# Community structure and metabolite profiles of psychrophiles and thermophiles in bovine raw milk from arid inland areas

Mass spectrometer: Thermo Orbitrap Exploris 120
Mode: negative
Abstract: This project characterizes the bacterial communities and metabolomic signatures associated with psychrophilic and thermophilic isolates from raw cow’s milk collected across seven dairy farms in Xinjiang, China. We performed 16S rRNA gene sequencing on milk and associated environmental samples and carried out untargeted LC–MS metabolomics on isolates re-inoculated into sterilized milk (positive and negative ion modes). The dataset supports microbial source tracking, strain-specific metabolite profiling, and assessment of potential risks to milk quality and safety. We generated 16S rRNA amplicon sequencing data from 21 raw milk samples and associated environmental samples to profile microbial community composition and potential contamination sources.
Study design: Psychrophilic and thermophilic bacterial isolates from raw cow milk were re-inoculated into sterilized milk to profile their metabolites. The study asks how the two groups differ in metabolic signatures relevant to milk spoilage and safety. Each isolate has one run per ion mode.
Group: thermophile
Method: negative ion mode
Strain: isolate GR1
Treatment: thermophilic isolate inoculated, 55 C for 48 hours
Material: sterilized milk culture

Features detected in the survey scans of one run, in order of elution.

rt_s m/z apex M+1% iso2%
367 551.3370 2.8e4 - -
367 679.1538 4.6e4 - -
367 577.1853 3.5e4 - -
367 726.6274 3.7e4 - -
367 912.1637 3.6e4 - -
367 899.7043 3.0e4 - -
367 651.0893 2.9e4 - -
367 415.2712 2.7e4 - -
368 895.1724 1.3e5 25 -
368 867.0726 7.0e4 - -
368 757.1185 3.9e4 - -
368 591.4647 3.9e4 - -
368 516.1262 3.7e4 - -
368 839.0776 3.3e4 - -
368 588.3282 3.1e4 - -
368 527.0924 2.9e4 - -
368 663.5702 2.7e4 - -
368 355.1952 6.8e4 - -
368 623.2579 3.5e4 - -
368 533.3167 3.3e4 - -
368 144.9201 3.3e4 - -
368 903.5937 3.1e4 - -
368 671.0839 3.1e4 - -
368 131.0353 3.0e4 - -
368 723.3501 6.3e4 49 -
368 573.1083 5.7e4 - -
368 675.4954 3.6e4 - -
369 653.0701 1.9e5 35 -
369 571.1109 1.6e5 - -
369 784.1378 7.3e4 - -
369 244.9859 4.2e4 - -
369 130.9989 3.4e4 - -
369 657.1212 2.9e4 - -
369 698.1592 1.0e5 42 -
369 753.0995 6.7e4 - -
369 671.1410 6.2e4 - -
369 655.1626 4.3e4 - -
369 377.3051 4.1e4 - -
369 829.5808 3.7e4 - -
369 155.9943 3.6e4 - -
369 457.0255 3.3e4 - -
369 790.5984 3.0e4 - -
369 134.0475 2.7e4 - -
369 500.0735 2.2e5 - -
369 313.2392 1.3e5 - -
369 487.3439 8.0e4 - -
369 850.6031 3.6e4 - -
369 820.5669 3.2e4 - -
369 744.5549 2.6e4 - -
370 692.1376 5.3e4 - -
370 698.5957 3.0e4 - -
370 936.4452 1.2e5 54 40
370 554.3385 5.0e4 - -
370 572.1150 3.6e4 - -
370 529.3168 3.0e4 - -
370 236.1057 2.3e4 - -
370 845.6801 1.4e5 - -
370 827.3972 8.8e4 - -
370 525.1845 8.7e4 - -
370 550.1120 8.2e4 - -
370 319.2287 7.8e4 - -
370 743.1663 4.8e4 - -
370 843.5959 4.1e4 - -
370 792.6143 2.9e4 - -
370 899.4680 7.2e4 51 -
370 523.0933 6.3e4 - -
370 531.1192 3.1e4 - -
371 882.4796 1.5e5 56 -
371 472.8831 7.6e4 - -
371 848.1495 6.9e4 - -
371 426.8773 6.2e4 - -
371 608.4266 5.2e4 - -
371 318.9053 3.6e4 - -
371 181.0720 2.9e4 - -
371 393.0173 2.8e4 - -
371 359.0844 1.9e5 24 -
371 299.0443 1.6e5 - -
371 403.3071 1.4e5 - -
371 349.0555 1.3e5 - -
371 474.8802 1.1e5 - -
371 428.8746 1.1e5 - -
371 430.8715 9.5e4 - -
371 311.2236 7.2e4 - -
371 931.0854 7.0e4 - -
371 317.0727 6.8e4 - -
371 315.0579 6.5e4 - -
371 351.0528 5.9e4 - -
371 527.3186 5.8e4 - -
371 455.2087 4.6e4 - -
371 325.0188 4.5e4 - -
371 648.4705 3.9e4 - -
371 328.2863 3.4e4 - -
372 298.0473 2.1e5 - -
372 370.2031 9.8e4 - -
372 476.8771 9.7e4 - -
372 475.2006 5.1e4 - -
372 821.1311 5.1e4 - -
372 555.2793 4.4e4 - -
372 544.2813 3.8e4 - -
372 132.8682 1.5e5 - -
372 762.1725 1.2e5 - -
372 146.9938 4.2e4 - -
372 523.3318 4.0e4 - -
372 510.1026 3.9e4 - -
372 419.0513 3.6e4 - -
372 833.6658 8.0e4 - -
372 456.3573 5.5e4 - -
372 369.1748 4.2e4 - -
372 502.0570 3.8e4 - -
372 278.2215 3.6e4 - -
372 520.0682 2.0e5 - -
372 441.1023 1.7e5 - -
372 745.0781 1.5e5 29 -
372 845.1076 1.2e5 45 -
372 159.9394 8.7e4 - -
372 393.2682 6.2e4 - -
372 731.1669 6.0e4 - -
372 616.1435 3.9e4 - -
372 473.2430 3.8e4 - -
372 272.8840 3.6e4 - -
372 708.1512 3.6e4 - -
372 516.0879 3.3e4 - -
372 272.2317 3.1e4 - -
372 639.2031 3.1e4 - -
372 121.9999 3.0e4 - -
372 605.0479 2.7e4 - -
373 377.3051 5.3e4 - -
373 821.6325 3.9e4 - -
373 646.1912 3.7e4 - -
373 211.0990 3.0e4 - -
373 410.2477 2.9e4 - -
373 319.2285 5.7e4 - -
373 156.9782 4.8e4 - -
373 817.1124 4.5e4 - -
373 671.0849 4.2e4 - -
373 102.9323 8.1e4 - -
373 132.9238 4.5e4 - -
373 850.6031 4.4e4 - -
373 630.3894 3.7e4 - -
374 455.3539 1.4e5 - -
374 250.1354 1.4e5 - -
374 329.1096 5.0e4 - -
374 744.6370 4.8e4 - -
374 681.5098 4.0e4 - -
374 199.8515 3.4e4 - -
374 285.1119 1.9e5 - -
374 287.1092 6.6e4 - -
374 591.4648 4.4e4 - -
374 885.1445 4.3e4 - -
374 404.3104 3.8e4 - -
374 497.0993 3.5e4 - -
374 669.0628 1.1e5 - -
374 467.1259 8.6e4 - -
374 264.1246 6.9e4 - -
374 912.1638 6.5e4 - -
374 323.1544 6.0e4 - -
374 648.3184 4.2e4 - -
374 587.1020 1.0e5 - -
374 795.1790 6.6e4 - -
374 528.1833 5.6e4 - -
374 138.8904 4.3e4 - -
374 995.0999 3.8e4 - -
375 821.5676 5.4e4 - -
375 715.1311 3.9e4 - -
375 714.1324 3.2e4 - -
375 794.5494 5.6e4 - -
375 209.0674 5.6e4 - -
375 136.8633 4.9e4 - -
375 665.1043 4.5e4 - -
375 562.3065 4.1e4 - -
375 734.6090 3.9e4 - -
375 843.5958 3.7e4 - -
375 848.5969 3.6e4 - -
375 403.1282 1.5e5 - -
375 607.4236 1.1e5 - -
375 776.5550 5.7e4 - -
375 779.5660 5.3e4 - -
375 419.0512 4.8e4 - -
375 517.0841 4.8e4 - -
375 540.0769 4.5e4 - -
375 383.0719 4.5e4 - -
375 648.4710 3.9e4 - -
375 645.3817 3.9e4 - -
376 826.1858 7.7e4 - -
376 608.2965 5.1e4 - -
376 748.5852 4.8e4 - -
376 529.3176 4.6e4 - -
376 523.3320 5.2e4 - -
376 657.1937 3.8e4 - -
376 483.2068 1.4e5 - -
376 450.1359 1.3e5 - -
376 309.1538 1.2e5 - -
376 816.5754 6.6e4 - -
376 701.5349 5.9e4 - -
376 303.2335 4.7e4 - -
376 504.1017 4.2e4 - -
376 544.2813 3.7e4 - -
376 325.1850 2.9e4 - -
376 473.2836 1.0e5 - -
376 456.3573 7.0e4 - -
377 997.6240 1.2e5 42 44
377 142.9293 5.2e4 - -
377 976.1753 4.8e4 - -
377 442.1043 4.7e4 - -
377 623.2591 3.5e4 - -
377 485.3280 1.7e5 38 -
377 130.0877 1.6e5 - -
377 960.1893 9.8e4 - -
377 573.1312 6.6e4 - -
377 641.0926 4.8e4 - -
377 182.9890 4.7e4 - -
377 591.4653 4.6e4 - -
377 693.1341 4.0e4 - -
377 733.0780 2.0e5 49 -
377 651.1185 1.6e5 - -
377 489.2784 1.5e5 32 -
377 145.9239 1.0e5 - -
377 437.2685 5.7e4 - -
377 137.0247 3.9e4 - -
377 319.2284 3.6e4 - -
377 956.7278 3.3e4 - -
378 115.9210 1.8e5 - -
378 664.0674 1.1e5 - -
378 687.2563 8.7e4 62 -
378 846.6804 8.3e4 - -
378 890.1971 7.1e4 - -
378 285.2441 6.7e4 - -
378 744.5546 4.9e4 - -
378 453.1138 4.8e4 - -
378 917.5298 4.1e4 - -
378 467.3176 1.2e5 - -
378 329.1097 5.3e4 - -
378 138.0200 5.2e4 - -
378 653.1160 5.0e4 - -
378 634.3162 6.8e4 - -
378 562.3078 5.3e4 - -
378 861.6426 4.9e4 - -
378 563.0677 4.6e4 - -
378 577.1844 4.2e4 - -
378 699.1697 4.2e4 - -
378 132.9238 4.1e4 - -
378 696.4710 3.9e4 - -
378 521.0661 1.1e5 - -
378 377.2419 7.0e4 - -
378 702.5132 5.4e4 - -
378 876.5084 4.6e4 - -
378 639.3468 3.4e4 - -
379 645.3894 1.4e5 31 -
379 859.1915 8.6e4 - -
379 856.6631 5.5e4 - -
379 419.0515 5.2e4 - -
379 391.2528 1.4e5 - -
379 471.1211 1.4e5 - -
379 606.2991 1.3e5 - -
379 711.4852 9.3e4 - -
379 743.5462 7.4e4 - -
379 455.2089 6.6e4 - -
379 811.4106 6.2e4 - -
379 697.4821 5.9e4 - -
379 546.3333 4.6e4 - -
379 653.0706 4.5e4 - -
379 515.1250 1.6e5 - -
379 689.4176 8.5e4 - -
379 801.5503 6.0e4 - -
379 961.6124 5.9e4 - -
379 619.2765 5.8e4 - -
379 814.5629 4.8e4 - -
379 627.3707 4.5e4 - -
379 832.1645 3.6e4 - -
380 713.1294 7.3e4 - -
380 489.2564 6.8e4 - -
380 317.2130 5.6e4 - -
380 214.8598 5.0e4 - -
380 824.5807 4.8e4 - -
380 727.5309 4.1e4 - -
380 821.6334 4.0e4 - -
380 381.2082 3.8e4 - -
380 947.4691 2.1e5 66 -
380 715.1307 1.4e5 - -
380 741.0584 1.4e5 - -
380 353.1978 7.3e4 - -
380 102.2737 1.9e5 - -
380 884.4719 1.6e5 72 80
380 830.9543 1.6e5 48 52
380 812.9885 1.2e5 59 -
380 102.3852 1.0e5 - -
380 649.1436 7.0e4 - -
380 648.4703 5.7e4 - -
380 756.5937 5.6e4 - -
380 758.0484 5.4e4 - -
380 896.1754 5.1e4 - -
380 540.0776 4.6e4 - -
380 630.3890 4.5e4 - -
380 821.5659 4.4e4 - -
381 797.0902 2.1e5 32 -
381 825.0854 1.4e5 37 -
381 660.3789 1.2e5 41 -
381 935.1214 4.3e4 - -
381 885.5402 2.1e5 48 41
381 923.2051 7.0e4 - -
381 742.0617 6.9e4 - -
381 294.2163 5.9e4 - -
381 895.5673 5.9e4 - -
381 840.1982 4.8e4 - -
381 192.9118 4.5e4 - -
381 373.0458 1.0e5 - -
381 269.2491 8.4e4 - -
381 721.5130 8.2e4 - -
381 142.9293 4.0e4 - -
381 826.1860 4.6e4 - -
382 402.1323 2.3e5 - -
382 626.3937 7.4e4 - -
382 713.4435 6.4e4 - -
382 465.3024 3.8e4 - -
382 607.2948 1.6e5 - -
382 470.9969 8.8e4 - -
382 738.5078 7.1e4 - -
382 627.3709 5.6e4 - -
382 768.5544 3.9e4 - -
382 889.0978 2.2e5 - -
382 747.5679 7.1e4 - -
382 655.1619 6.8e4 - -
382 299.2599 6.0e4 - -
382 422.0803 4.7e4 - -
382 494.3616 4.4e4 - -
383 806.1622 1.9e5 35 -
383 861.1028 1.5e5 - -
383 645.3806 5.9e4 - -
383 529.3173 5.0e4 - -
383 554.3380 4.1e4 - -
383 349.2420 3.9e4 - -
383 893.1711 9.0e4 - -
383 779.1433 8.4e4 - -
383 151.0153 7.2e4 - -
383 161.9360 4.5e4 - -
383 141.9241 4.3e4 - -
383 553.3087 2.1e5 38 -
383 421.2029 1.1e5 - -
383 503.1003 1.1e5 - -
383 487.3441 9.5e4 - -
383 399.2761 5.7e4 - -
383 700.1383 5.5e4 - -
383 779.5654 5.0e4 - -
383 676.4956 4.6e4 - -
383 447.3335 4.2e4 - -
383 280.2368 3.8e4 - -
383 892.1768 8.5e4 - -
383 857.1743 6.5e4 - -
383 700.6110 6.0e4 - -
383 553.1784 5.0e4 - -
383 752.3751 4.9e4 - -
383 899.7029 4.9e4 - -
384 633.3179 1.3e5 - -
384 138.8903 5.0e4 - -
384 369.1443 4.6e4 - -
384 445.2425 4.5e4 - -
384 859.1917 4.3e4 - -
384 483.2801 4.1e4 - -
384 794.5491 7.5e4 - -
384 491.2062 6.1e4 - -
384 612.1173 5.6e4 - -
384 843.1562 8.1e4 - -
384 563.3367 6.7e4 - -
384 671.0828 3.9e4 - -
385 870.1749 1.7e5 43 -
385 925.1135 1.2e5 - -
385 777.1684 1.0e5 - -
385 688.4943 6.5e4 - -
385 369.1749 5.8e4 - -
385 140.9833 5.3e4 - -
385 953.1109 1.9e5 48 -
385 537.0067 1.1e5 - -
385 182.9889 6.9e4 - -
385 585.1315 6.1e4 - -
385 657.1221 4.9e4 - -
385 616.1414 3.9e4 - -
385 489.2785 1.3e5 - -
385 477.2656 1.0e5 - -
385 445.0854 7.3e4 - -
385 535.0093 1.7e5 - -
385 453.3386 1.1e5 - -
385 669.4177 7.8e4 - -
385 811.3394 6.9e4 - -
385 876.5077 6.4e4 - -
385 978.7557 5.9e4 - -
385 224.0279 5.3e4 - -
385 588.3287 5.2e4 - -
386 730.5781 7.4e4 - -
386 100.9613 6.7e4 - -
386 509.1710 6.3e4 - -
386 171.1030 6.2e4 - -
386 685.4273 5.0e4 - -
386 321.2442 4.9e4 - -
386 721.5117 4.3e4 - -
386 526.0924 2.2e5 28 -
386 648.0940 1.7e5 - -
386 241.0394 8.0e4 - -
386 347.0116 7.7e4 - -
386 930.6106 7.0e4 - -
386 847.4756 7.0e4 - -
